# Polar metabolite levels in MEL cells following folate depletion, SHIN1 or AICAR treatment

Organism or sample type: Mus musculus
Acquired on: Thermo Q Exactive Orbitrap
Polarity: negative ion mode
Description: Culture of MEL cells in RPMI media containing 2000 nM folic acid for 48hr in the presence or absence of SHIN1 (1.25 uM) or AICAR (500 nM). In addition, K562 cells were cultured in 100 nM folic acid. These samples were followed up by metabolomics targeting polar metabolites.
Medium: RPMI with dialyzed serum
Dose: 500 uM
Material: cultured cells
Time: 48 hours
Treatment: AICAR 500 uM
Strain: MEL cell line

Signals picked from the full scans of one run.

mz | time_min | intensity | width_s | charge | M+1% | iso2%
135.030 | 4.53 | 2.5e6 | 7 | - | - | -
89.024 | 4.55 | 3.5e7 | 13 | - | - | -
215.067 | 4.55 | 4.4e6 | 17 | 1 | 9 | -
142.998 | 4.55 | 3.2e6 | 20 | 1 | 5 | 2
99.008 | 4.55 | 2.0e6 | 4 | - | - | -
409.026 | 4.55 | 1.5e6 | 14 | 1 | 15 | -
75.009 | 4.57 | 1.6e8 | 11 | 1 | 3 | -
72.993 | 4.57 | 1.2e7 | 11 | 1 | 2 | 3
251.040 | 4.60 | 1.5e6 | 21 | 1 | 9 | -
115.003 | 4.62 | 1.6e6 | 7 | - | - | -
75.011 | 4.62 | 1.2e6 | 11 | - | - | -
74.001 | 4.64 | 3.0e6 | 9 | - | - | -
425.002 | 4.64 | 1.5e6 | 7 | - | - | -
308.991 | 4.64 | 1.5e6 | 9 | - | - | -
189.004 | 4.69 | 2.8e7 | 16 | 1 | 7 | 1
363.037 | 4.69 | 2.3e7 | 18 | 1 | 12 | 3
72.993 | 4.69 | 1.8e7 | 10 | 1 | 2 | -
379.015 | 4.69 | 1.0e7 | 13 | 1 | 14 | 4
161.009 | 4.69 | 8.4e6 | 17 | 1 | 5 | -
362.041 | 4.69 | 6.3e6 | 17 | - | - | -
411.041 | 4.69 | 6.2e6 | 17 | 1 | 18 | 4
291.052 | 4.69 | 1.4e6 | 16 | - | - | -
89.024 | 4.72 | 8.7e7 | 13 | 1 | 3 | 1
117.019 | 4.72 | 7.2e7 | 20 | 1 | 5 | -
133.014 | 4.72 | 1.8e7 | 14 | 1 | 5 | 1
71.014 | 4.72 | 1.1e7 | 18 | 1 | 2 | -
275.021 | 4.72 | 7.9e6 | 13 | 1 | 9 | 2
465.049 | 4.72 | 5.7e6 | 24 | 1 | 16 | -
99.009 | 4.72 | 4.0e6 | 10 | - | - | -
115.003 | 4.72 | 3.9e6 | 6 | - | - | -
274.025 | 4.72 | 1.9e6 | 13 | - | - | -
110.975 | 4.72 | 1.7e6 | 13 | - | - | -
243.012 | 4.72 | 1.4e6 | 31 | 1 | 8 | -
99.009 | 4.76 | 3.9e6 | 18 | 1 | 5 | -
186.040 | 4.76 | 2.8e6 | 17 | 1 | 7 | -
105.019 | 4.76 | 1.9e6 | 6 | - | - | -
221.030 | 4.79 | 5.6e7 | 21 | 1 | 7 | 2
443.067 | 4.79 | 2.6e7 | 23 | 1 | 16 | 4
149.045 | 4.79 | 1.5e7 | 21 | 1 | 6 | -
135.030 | 4.79 | 7.1e6 | 24 | 1 | 4 | -
115.003 | 4.79 | 3.8e6 | 11 | 1 | 6 | 2
218.103 | 4.79 | 3.1e6 | 31 | - | - | -
190.035 | 4.79 | 2.4e6 | 27 | - | - | -
451.053 | 4.81 | 2.8e7 | 20 | 1 | 16 | 5
450.057 | 4.81 | 6.9e6 | 21 | - | - | -
565.085 | 4.81 | 5.0e6 | 19 | 1 | 20 | 7
564.089 | 4.81 | 1.3e6 | 20 | - | - | -
335.062 | 4.83 | 2.7e6 | 31 | - | - | -
142.014 | 4.83 | 2.1e6 | 18 | 1 | 7 | -
391.032 | 4.83 | 1.2e6 | 17 | - | - | -
89.024 | 4.86 | 4.6e7 | 7 | - | - | -
480.079 | 4.86 | 2.4e6 | 19 | 1 | 19 | -
101.024 | 4.86 | 1.2e6 | 17 | - | - | -
137.035 | 4.88 | 1.8e6 | 10 | 1 | 7 | -
174.099 | 4.95 | 9.2e6 | 14 | - | - | -
133.014 | 4.95 | 5.8e6 | 34 | - | - | -
164.071 | 4.95 | 5.4e6 | 16 | 1 | 9 | -
250.056 | 4.95 | 2.4e6 | 34 | - | - | -
137.035 | 4.95 | 2.2e6 | 10 | 1 | 6 | -
89.024 | 4.98 | 3.1e7 | 7 | - | - | -
103.003 | 4.98 | 2.5e6 | 24 | - | - | -
173.009 | 4.98 | 1.9e6 | 33 | - | - | -
94.980 | 5.00 | 5.9e6 | 40 | - | - | -
105.019 | 5.10 | 4.4e6 | 44 | 1 | 3 | -
146.046 | 5.17 | 1.3e6 | 62 | 1 | 7 | -
316.067 | 5.24 | 4.1e6 | 46 | 1 | 14 | -
128.035 | 5.24 | 1.8e6 | 112 | - | - | -
135.031 | 5.26 | 7.3e6 | 16 | 1 | 4 | -
261.042 | 5.26 | 3.9e6 | 16 | 1 | 9 | -
247.063 | 5.26 | 2.6e6 | 6 | - | - | -
334.078 | 5.26 | 1.6e6 | 43 | 1 | 14 | -
202.035 | 5.26 | 1.1e6 | 49 | 1 | 10 | -
94.980 | 5.34 | 5.4e6 | 7 | - | - | -
171.077 | 5.41 | 4.7e6 | 16 | 1 | 7 | -
137.104 | 5.41 | 3.3e6 | 7 | - | - | -
289.037 | 5.43 | 1.9e6 | 16 | 1 | 10 | -
147.030 | 5.46 | 6.2e6 | 14 | 1 | 6 | -
127.051 | 5.46 | 3.4e6 | 16 | 1 | 6 | -
220.046 | 5.46 | 1.2e6 | 66 | 1 | 9 | -
94.980 | 5.48 | 5.3e6 | 36 | - | - | -
109.040 | 5.48 | 2.4e6 | 16 | 1 | 5 | -
319.047 | 5.48 | 1.5e6 | 13 | 1 | 11 | 6
130.087 | 5.53 | 1.7e7 | 19 | 1 | 6 | -
137.104 | 5.55 | 6.5e6 | 16 | - | - | -
257.089 | 5.65 | 3.5e7 | 17 | 1 | 10 | 1
125.047 | 5.65 | 7.3e6 | 17 | 1 | 5 | -
279.071 | 5.65 | 1.2e6 | 19 | 1 | 11 | -
267.073 | 6.08 | 2.2e6 | 20 | 1 | 11 | -
99.009 | 6.18 | 1.2e6 | 49 | - | - | -
177.040 | 6.22 | 1.3e6 | 29 | - | - | -
89.024 | 6.25 | 7.1e6 | 10 | - | - | -
129.019 | 6.25 | 6.2e6 | 32 | 1 | 6 | 1
191.019 | 6.25 | 3.9e6 | 75 | 1 | 7 | 2
190.035 | 6.25 | 1.1e6 | 35 | 1 | 8 | -
392.047 | 6.27 | 2.6e6 | 33 | - | - | -
111.008 | 6.27 | 1.3e6 | 20 | 1 | 6 | -
233.030 | 6.27 | 1.2e6 | 66 | 1 | 10 | -
200.020 | 6.30 | 4.6e6 | 53 | - | - | -
173.009 | 6.30 | 3.2e6 | 80 | 1 | 6 | -
142.998 | 6.30 | 1.2e6 | 29 | - | - | -
147.030 | 6.30 | 1.2e6 | 42 | 1 | 5 | -
355.051 | 6.34 | 3.1e6 | 38 | 1 | 13 | -
89.024 | 6.37 | 7.4e6 | 12 | - | - | -
201.088 | 6.39 | 3.6e6 | 14 | 1 | 10 | 23
163.025 | 6.44 | 1.1e7 | 65 | 1 | 6 | -
254.015 | 6.44 | 4.1e6 | 68 | - | - | -
187.042 | 6.49 | 1.8e6 | 39 | - | - | -
89.024 | 6.51 | 7.3e6 | 28 | - | - | -
261.042 | 6.51 | 1.9e6 | 43 | 1 | 9 | 2
111.020 | 6.80 | 2.0e6 | 20 | - | - | -
128.035 | 7.25 | 2.6e7 | 11 | 1 | 5 | -
269.077 | 7.25 | 6.3e6 | 11 | 1 | 13 | -
116.071 | 7.25 | 2.3e6 | 18 | 1 | 5 | -
122.085 | 7.25 | 2.3e6 | 16 | - | - | -
187.024 | 7.29 | 4.1e8 | 11 | 1 | 8 | 1
155.009 | 7.29 | 5.0e7 | 11 | 1 | 5 | 6
154.998 | 7.29 | 4.6e7 | 11 | 1 | 7 | 1
111.020 | 7.29 | 3.0e7 | 11 | 1 | 5 | 2
159.029 | 7.29 | 1.9e7 | 9 | 1 | 5 | -
127.003 | 7.29 | 1.5e7 | 11 | 1 | 4 | -
375.056 | 7.29 | 9.5e6 | 7 | 1 | 14 | -
186.017 | 7.29 | 4.3e6 | 11 | - | - | -
343.041 | 7.29 | 2.1e6 | 7 | - | - | -
185.009 | 7.29 | 2.0e6 | 9 | - | - | -
141.019 | 7.29 | 1.7e6 | 9 | - | - | -
271.026 | 7.29 | 1.7e6 | 7 | - | - | -
172.025 | 7.29 | 1.7e6 | 14 | - | - | -
98.001 | 7.29 | 1.5e6 | 11 | - | - | -
124.988 | 7.29 | 1.5e6 | 14 | - | - | -
287.021 | 7.29 | 1.4e6 | 7 | - | - | -
250.056 | 7.29 | 1.3e6 | 9 | - | - | -
207.051 | 7.29 | 1.2e6 | 11 | - | - | -
83.014 | 7.29 | 1.2e6 | 11 | - | - | -
175.024 | 7.33 | 6.5e7 | 11 | 1 | 6 | 1
159.010 | 7.33 | 3.9e7 | 9 | - | - | -
75.009 | 7.33 | 3.2e7 | 7 | 1 | 2 | 1
169.014 | 7.33 | 2.5e7 | 11 | 1 | 6 | 1
142.998 | 7.33 | 1.1e7 | 14 | 1 | 6 | -
158.014 | 7.33 | 9.0e6 | 9 | - | - | -
331.041 | 7.33 | 7.1e6 | 9 | 1 | 10 | 6
363.057 | 7.33 | 3.1e6 | 9 | - | - | -
260.021 | 7.33 | 2.6e6 | 9 | - | - | -
203.019 | 7.33 | 2.5e6 | 11 | 1 | 6 | -
88.004 | 7.33 | 2.2e6 | 11 | - | - | -
223.045 | 7.33 | 2.0e6 | 9 | - | - | -
118.014 | 7.33 | 1.7e6 | 11 | - | - | -
147.030 | 7.33 | 1.7e6 | 18 | - | - | -
157.025 | 7.33 | 1.6e6 | 9 | - | - | -
174.017 | 7.33 | 1.5e6 | 11 | - | - | -
143.035 | 7.33 | 1.4e6 | 9 | - | - | -
307.047 | 7.33 | 1.2e6 | 9 | - | - | -
75.009 | 7.37 | 2.9e7 | 7 | 1 | 2 | 1
161.009 | 7.37 | 6.0e6 | 11 | 1 | 4 | -
176.020 | 7.37 | 5.4e6 | 14 | - | - | -
304.067 | 7.37 | 2.6e6 | 14 | 1 | 14 | -
99.009 | 7.37 | 2.0e6 | 14 | - | - | -
187.016 | 7.37 | 1.7e6 | 11 | 1 | 10 | -
352.052 | 7.37 | 1.6e6 | 11 | - | - | -
337.041 | 7.37 | 1.3e6 | 9 | - | - | -
104.035 | 7.40 | 6.6e6 | 11 | 1 | 3 | -
115.003 | 7.44 | 5.1e7 | 9 | 1 | 4 | 1
114.056 | 7.44 | 1.1e7 | 14 | 1 | 6 | -
130.998 | 7.44 | 2.3e6 | 14 | - | - | -
120.070 | 7.44 | 1.7e6 | 14 | - | - | -
349.022 | 7.44 | 1.6e6 | 9 | - | - | -
375.037 | 7.44 | 1.3e6 | 9 | - | - | -
103.003 | 7.44 | 1.2e6 | 16 | - | - | -
376.032 | 7.44 | 1.2e6 | 11 | - | - | -
191.019 | 7.48 | 2.3e7 | 14 | 1 | 7 | 1
129.019 | 7.48 | 1.3e7 | 14 | 1 | 6 | -
391.032 | 7.48 | 3.9e6 | 9 | 1 | 13 | -
228.998 | 7.48 | 3.3e6 | 14 | 1 | 9 | -
105.019 | 7.48 | 3.0e6 | 7 | - | - | -
383.046 | 7.48 | 2.0e6 | 9 | - | - | -
390.036 | 7.48 | 1.1e6 | 9 | - | - | -
205.035 | 7.52 | 3.0e6 | 11 | 1 | 7 | -
245.077 | 7.52 | 2.1e6 | 16 | 1 | 9 | -
145.014 | 7.56 | 4.5e6 | 18 | - | - | -
305.032 | 7.56 | 4.0e6 | 9 | 1 | 8 | -
174.040 | 7.56 | 1.8e6 | 16 | 1 | 7 | -
180.066 | 7.59 | 4.7e6 | 14 | 1 | 9 | -
94.980 | 7.59 | 4.3e6 | 25 | - | - | -
190.093 | 7.59 | 3.9e6 | 14 | - | - | -
261.061 | 7.59 | 1.6e6 | 18 | - | - | -
217.035 | 7.59 | 1.3e6 | 11 | - | - | -
352.088 | 7.67 | 3.4e6 | 41 | - | - | -
105.019 | 7.71 | 5.8e8 | 14 | 1 | 3 | 1
219.031 | 7.71 | 1.5e8 | 18 | 1 | 7 | 2
218.035 | 7.71 | 3.6e7 | 18 | - | - | -
253.002 | 7.71 | 8.9e6 | 14 | 1 | 5 | 7
341.018 | 7.71 | 6.3e6 | 11 | 1 | 9 | -
75.009 | 7.71 | 3.5e6 | 18 | - | - | -
234.991 | 7.71 | 1.6e6 | 11 | - | - | -
206.030 | 7.75 | 5.9e6 | 25 | 1 | 8 | -
105.015 | 7.75 | 3.2e6 | 11 | - | - | -
135.030 | 7.75 | 1.9e6 | 14 | - | - | -
350.072 | 7.78 | 2.4e6 | 18 | 1 | 20 | -
320.043 | 7.86 | 3.1e6 | 18 | 1 | 9 | -
275.040 | 7.86 | 1.4e6 | 16 | - | - | -
94.980 | 7.90 | 4.9e6 | 14 | - | - | -
